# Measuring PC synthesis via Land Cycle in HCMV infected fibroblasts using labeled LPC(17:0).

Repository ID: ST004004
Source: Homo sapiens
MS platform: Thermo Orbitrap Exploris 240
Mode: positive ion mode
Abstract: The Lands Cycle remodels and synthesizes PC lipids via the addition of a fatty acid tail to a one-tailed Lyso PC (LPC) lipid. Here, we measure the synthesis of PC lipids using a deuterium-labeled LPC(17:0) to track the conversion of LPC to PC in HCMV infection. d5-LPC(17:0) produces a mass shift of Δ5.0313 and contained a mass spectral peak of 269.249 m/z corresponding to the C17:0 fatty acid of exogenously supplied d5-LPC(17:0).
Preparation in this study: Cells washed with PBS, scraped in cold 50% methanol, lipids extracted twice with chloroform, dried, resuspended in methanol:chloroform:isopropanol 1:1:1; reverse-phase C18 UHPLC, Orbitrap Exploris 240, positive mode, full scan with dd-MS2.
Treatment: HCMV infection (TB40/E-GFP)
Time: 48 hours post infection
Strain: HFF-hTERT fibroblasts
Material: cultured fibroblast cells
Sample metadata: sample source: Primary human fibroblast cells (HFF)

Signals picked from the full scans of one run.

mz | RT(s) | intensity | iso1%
1239.8455 | 840 | 6.2e4 | 195
950.8885 | 841 | 1.4e5 | 71
1002.9411 | 841 | 1.2e5 | 69
1087.0358 | 841 | 9.0e4 | 73
1431.2514 | 841 | 8.2e4 | 104
1034.9826 | 841 | 8.1e4 | 60
946.9146 | 841 | 6.3e4 | 74
1031.0089 | 841 | 5.6e4 | -
759.6981 | 844 | 2.3e5 | 60
754.7428 | 844 | 1.3e5 | 53
838.8364 | 845 | 1.9e5 | 64
369.3515 | 846 | 4.4e5 | 33
801.6876 | 846 | 8.6e4 | 65
785.7137 | 846 | 6.0e5 | 60
864.8518 | 846 | 5.6e5 | 68
964.9259 | 846 | 1.2e5 | 64
850.8362 | 846 | 1.1e5 | 57
1049.0194 | 846 | 9.2e4 | 65
822.8051 | 846 | 6.5e4 | 74
992.9932 | 846 | 5.2e4 | -
1277.3535 | 847 | 1.2e5 | 102
945.8662 | 847 | 5.2e4 | -
990.9416 | 848 | 1.6e5 | 82
1458.2743 | 848 | 7.0e4 | -
904.8296 | 849 | 9.5e4 | -
934.9145 | 849 | 7.5e4 | 72
938.8873 | 850 | 6.3e4 | -
1075.0356 | 851 | 9.6e4 | 94
1101.0512 | 852 | 7.5e4 | 68
1016.9567 | 853 | 9.5e4 | 80
1457.2716 | 853 | 7.5e4 | -
1314.3627 | 855 | 1.0e5 | 125
773.7137 | 856 | 5.2e4 | -
852.8517 | 857 | 5.6e4 | -
1459.2836 | 858 | 6.6e4 | 82
1042.9725 | 859 | 5.0e4 | -
1033.0245 | 860 | 6.5e4 | 69
948.9305 | 860 | 6.0e4 | 74
1004.9567 | 860 | 7.7e4 | 55
904.8316 | 866 | 9.5e4 | -
1286.0073 | 867 | 7.1e4 | 92
1281.0521 | 868 | 2.3e5 | 101
1365.1455 | 868 | 7.7e4 | 128
962.9101 | 868 | 7.1e4 | -
992.9562 | 868 | 6.0e4 | -
866.8675 | 869 | 1.3e5 | 50
787.7294 | 869 | 1.1e5 | 60
369.3515 | 869 | 1.1e5 | -
1388.3809 | 869 | 9.3e4 | 109
782.7741 | 869 | 6.6e4 | 65
808.7897 | 870 | 6.0e4 | -
209.1172 | 873 | 5.8e5 | -
1425.3911 | 876 | 1.0e5 | 107
904.8319 | 881 | 8.1e4 | -
1463.3998 | 883 | 1.1e5 | 111
1463.8996 | 883 | 8.2e4 | 148
1462.4004 | 883 | 7.2e4 | -
1263.1869 | 883 | 7.0e4 | 103
546.3596 | 887 | 7.4e4 | -
490.3890 | 887 | 5.6e4 | -
1499.9085 | 888 | 8.5e4 | 94
1536.4198 | 894 | 5.6e4 | 129
1573.9285 | 900 | 8.2e4 | 160
209.1172 | 902 | 6.1e5 | -
1613.4351 | 906 | 7.3e4 | -
1331.2499 | 909 | 1.8e5 | 115
1647.9479 | 911 | 6.5e4 | 131
1684.9574 | 915 | 5.1e4 | -
1685.9555 | 916 | 9.6e4 | 66
1722.9654 | 920 | 9.9e4 | 64
1723.4664 | 920 | 5.9e4 | 107
396.3472 | 921 | 5.3e4 | -
1797.4832 | 929 | 6.9e4 | -
1796.9847 | 929 | 6.6e4 | -
685.4350 | 934 | 6.7e4 | -
1399.3124 | 934 | 5.9e4 | 101
1835.4944 | 934 | 5.7e4 | -
1833.4939 | 934 | 5.6e4 | -
457.1988 | 937 | 5.1e4 | -
835.2375 | 938 | 5.1e4 | -
209.1172 | 943 | 6.4e5 | -
497.3815 | 945 | 1.2e5 | -
509.2120 | 954 | 5.4e4 | -
665.5691 | 956 | 6.2e4 | -
904.8311 | 957 | 7.3e4 | -
904.8317 | 965 | 1.1e5 | -
286.3015 | 966 | 7.7e4 | -
906.2579 | 967 | 5.5e4 | -
282.2790 | 980 | 6.3e4 | -
531.4622 | 985 | 8.8e4 | 27
962.9092 | 985 | 7.2e4 | -
675.5527 | 989 | 1.2e5 | -
722.5266 | 989 | 5.8e4 | -
878.8164 | 990 | 6.5e4 | -
506.3110 | 991 | 6.0e4 | -
573.4916 | 999 | 5.2e4 | -
563.4142 | 999 | 8.5e4 | -
251.1641 | 1001 | 1.6e5 | -
878.8136 | 1003 | 6.6e4 | -
517.2195 | 1004 | 7.5e4 | -
